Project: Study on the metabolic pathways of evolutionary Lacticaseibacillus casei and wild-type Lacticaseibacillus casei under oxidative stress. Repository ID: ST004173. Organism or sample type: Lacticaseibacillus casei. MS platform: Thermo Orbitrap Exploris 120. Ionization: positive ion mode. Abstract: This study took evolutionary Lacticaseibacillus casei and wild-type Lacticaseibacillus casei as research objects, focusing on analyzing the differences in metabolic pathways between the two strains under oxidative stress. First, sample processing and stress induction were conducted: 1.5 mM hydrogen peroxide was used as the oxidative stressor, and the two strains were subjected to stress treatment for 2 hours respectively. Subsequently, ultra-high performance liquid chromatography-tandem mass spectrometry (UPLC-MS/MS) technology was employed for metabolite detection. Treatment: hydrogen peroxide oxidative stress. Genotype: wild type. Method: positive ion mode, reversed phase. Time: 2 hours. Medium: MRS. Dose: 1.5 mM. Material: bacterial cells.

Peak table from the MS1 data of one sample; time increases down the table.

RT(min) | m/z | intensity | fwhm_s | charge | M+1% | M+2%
3.79 | 355.7301 | 1.0e7 | 2 | 2 | 32 | -
3.79 | 430.2432 | 4.0e6 | 2 | - | - | -
3.79 | 777.4489 | 3.5e6 | 2 | 1 | 37 | -
3.79 | 681.8378 | 3.1e6 | 3 | - | - | -
3.79 | 715.4088 | 3.0e6 | 2 | - | - | -
3.79 | 73.8222 | 2.6e6 | 3 | - | - | -
3.79 | 311.1389 | 2.6e6 | 3 | - | - | -
3.79 | 674.3559 | 2.2e6 | 2 | - | - | -
3.80 | 821.4391 | 1.2e7 | 2 | 1 | 49 | -
3.80 | 72.8205 | 1.1e7 | 2 | - | - | -
3.80 | 674.8869 | 1.1e7 | 3 | 2 | 83 | -
3.80 | 75.2664 | 8.4e6 | 1 | - | - | -
3.80 | 72.8763 | 7.4e6 | 2 | - | - | -
3.80 | 73.7664 | 4.7e6 | 2 | - | - | -
3.80 | 683.3426 | 4.1e6 | 3 | 2 | 48 | -
3.80 | 481.2627 | 3.6e6 | 2 | 2 | 59 | -
3.80 | 74.7124 | 3.5e6 | 3 | - | - | -
3.80 | 72.9320 | 3.1e6 | 3 | - | - | -
3.80 | 74.7681 | 2.5e6 | 3 | - | - | -
3.80 | 763.8981 | 2.3e6 | 3 | 2 | 96 | -
3.80 | 591.3641 | 1.2e7 | 3 | 2 | 48 | -
3.80 | 523.3279 | 3.6e6 | 1 | - | - | -
3.80 | 76.2122 | 3.3e6 | 1 | - | - | -
3.81 | 916.5680 | 1.0e7 | 2 | 1 | 41 | -
3.81 | 208.0966 | 4.8e6 | 2 | - | - | -
3.81 | 705.3549 | 3.6e6 | 4 | 1 | 41 | -
3.81 | 703.8515 | 3.1e6 | 2 | 2 | 133 | -
3.81 | 77.1583 | 3.0e6 | 3 | - | - | -
3.81 | 76.2681 | 2.7e6 | 3 | - | - | -
3.81 | 213.1597 | 2.6e6 | 2 | - | - | -
3.81 | 782.5111 | 2.5e6 | 1 | - | - | -
3.81 | 490.2776 | 2.3e6 | 2 | - | - | -
3.81 | 594.3440 | 2.3e6 | 2 | - | - | -
3.81 | 419.7537 | 8.6e6 | 2 | 2 | 43 | -
3.81 | 75.3221 | 7.0e6 | 2 | - | - | -
3.81 | 838.5003 | 5.4e6 | 2 | 1 | 41 | -
3.81 | 481.3179 | 4.4e6 | 2 | 2 | 71 | -
3.81 | 737.4541 | 4.0e6 | 2 | - | - | -
3.81 | 437.2569 | 3.2e6 | 3 | 3 | 61 | -
3.81 | 457.6078 | 2.9e6 | 3 | 3 | 94 | -
3.81 | 469.7790 | 2.8e6 | 2 | - | - | -
3.81 | 75.3779 | 2.8e6 | 3 | - | - | -
3.81 | 461.2655 | 2.1e6 | 1 | - | - | -
3.82 | 696.9002 | 1.3e7 | 3 | 2 | 66 | -
3.82 | 688.3855 | 8.9e6 | 3 | 2 | 46 | -
3.82 | 377.7433 | 8.9e6 | 2 | 2 | 47 | -
3.82 | 77.7123 | 8.5e6 | 1 | - | - | -
3.82 | 451.9326 | 8.0e6 | 3 | 3 | 74 | -
3.82 | 138.0549 | 6.4e6 | 2 | - | - | -
3.82 | 77.7680 | 5.7e6 | 1 | - | - | -
3.82 | 614.3030 | 5.5e6 | 2 | 1 | 27 | -
3.82 | 120.0443 | 4.0e6 | 2 | - | - | -
3.82 | 592.3911 | 3.5e6 | 2 | - | - | -
3.82 | 78.6582 | 3.5e6 | 1 | - | - | -
3.82 | 511.7891 | 3.2e6 | 2 | - | - | -
3.82 | 643.8481 | 2.6e6 | 2 | - | - | -
3.82 | 77.2140 | 2.3e6 | 3 | - | - | -
3.82 | 689.8962 | 2.1e6 | 4 | - | - | -
3.82 | 759.4372 | 2.0e6 | 2 | - | - | -
3.82 | 615.8549 | 2.0e6 | 5 | 2 | 112 | -
3.82 | 613.3776 | 1.4e7 | 3 | 2 | 75 | -
3.82 | 386.2565 | 7.4e6 | 2 | 2 | 32 | -
3.82 | 710.3981 | 5.6e6 | 3 | 2 | 94 | -
3.82 | 510.3154 | 3.2e6 | 2 | - | - | -
3.82 | 727.3684 | 3.1e6 | 3 | 2 | 117 | -
3.82 | 526.2711 | 2.7e6 | 2 | - | - | -
3.82 | 79.6600 | 2.6e6 | 2 | - | - | -
3.82 | 78.7140 | 2.6e6 | 2 | - | - | -
3.82 | 77.8238 | 2.5e6 | 3 | - | - | -
3.82 | 725.8642 | 2.2e6 | 2 | 2 | 127 | -
3.83 | 718.9134 | 1.2e7 | 3 | 2 | 78 | -
3.83 | 531.8267 | 7.0e6 | 2 | - | - | -
3.83 | 503.3313 | 3.7e6 | 1 | 2 | 41 | -
3.83 | 79.6042 | 3.3e6 | 3 | - | - | -
3.83 | 693.0768 | 3.2e6 | 2 | - | - | -
3.83 | 515.8048 | 2.8e6 | 2 | - | - | -
3.83 | 647.3735 | 2.1e6 | 2 | - | - | -
3.83 | 399.7565 | 8.6e6 | 2 | 2 | 48 | -
3.83 | 798.5060 | 7.0e6 | 3 | 1 | 44 | -
3.83 | 472.6178 | 6.4e6 | 2 | 3 | 43 | -
3.83 | 882.5262 | 3.5e6 | 3 | 1 | 57 | -
3.83 | 637.8684 | 3.5e6 | 3 | 2 | 76 | -
3.83 | 960.5936 | 3.1e6 | 2 | - | - | -
3.83 | 748.3796 | 2.9e6 | 2 | - | - | -
3.83 | 749.3813 | 2.7e6 | 2 | - | - | -
3.83 | 537.8195 | 2.4e6 | 3 | - | - | -
3.84 | 486.9588 | 1.4e7 | 3 | - | - | -
3.84 | 433.2535 | 1.3e7 | 2 | 2 | 45 | -
3.84 | 740.9267 | 1.1e7 | 3 | 2 | 78 | -
3.84 | 441.7669 | 7.4e6 | 2 | 2 | 43 | -
3.84 | 80.1583 | 6.3e6 | 3 | - | - | -
3.84 | 238.1073 | 4.6e6 | 2 | - | - | -
3.84 | 80.2140 | 4.4e6 | 3 | - | - | -
3.84 | 487.6277 | 4.1e6 | 2 | - | - | -
3.84 | 631.8188 | 3.9e6 | 2 | 2 | 42 | -
3.84 | 607.3374 | 3.7e6 | 3 | 2 | 51 | -
3.84 | 82.0502 | 3.3e6 | 3 | - | - | -
3.84 | 477.9585 | 3.0e6 | 3 | 3 | 56 | -
3.84 | 81.1042 | 2.9e6 | 3 | - | - | -
3.84 | 422.2855 | 2.3e6 | 1 | - | - | -
